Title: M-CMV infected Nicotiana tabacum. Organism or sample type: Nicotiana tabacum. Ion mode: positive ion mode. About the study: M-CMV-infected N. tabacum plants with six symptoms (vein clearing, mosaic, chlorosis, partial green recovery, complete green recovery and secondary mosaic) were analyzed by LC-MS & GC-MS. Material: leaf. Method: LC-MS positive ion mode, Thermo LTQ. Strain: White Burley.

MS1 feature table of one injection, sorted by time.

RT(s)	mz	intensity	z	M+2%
217	375.4	1.8e4	-	-
217	451.1	1.8e4	-	-
217	332.4	1.7e4	-	-
217	542.0	1.7e4	-	-
217	423.4	1.6e4	1	-
217	677.8	1.6e4	1	-
217	444.0	1.5e4	-	-
217	604.9	1.4e4	-	-
217	593.3	1.3e4	-	-
217	474.2	1.2e4	-	-
217	349.4	1.2e4	-	-
217	313.3	1.2e4	-	-
217	741.9	1.2e4	-	-
217	431.6	1.0e4	-	-
217	341.3	9.6e3	-	-
217	664.3	9.2e3	-	-
217	838.5	8.6e3	-	-
217	616.2	3.1e4	-	-
217	609.9	2.0e4	-	-
217	221.2	1.9e4	-	-
217	329.3	1.5e4	-	-
217	452.0	1.4e4	-	-
217	819.4	1.2e4	-	-
217	439.4	1.2e4	-	-
217	732.3	1.1e4	-	-
217	373.3	9.1e3	-	-
217	137.1	2.1e4	-	-
217	353.3	1.2e4	-	-
217	612.5	1.2e4	-	-
217	682.2	1.1e4	-	-
217	297.3	1.1e4	-	-
217	374.6	1.1e4	-	-
217	358.1	1.0e4	-	-
218	140.0	2.3e4	-	-
218	886.0	1.7e4	-	-
218	298.2	1.6e4	-	-
218	333.1	1.2e4	-	-
218	908.7	1.2e4	-	-
218	357.4	2.2e4	-	-
218	388.1	1.7e4	-	-
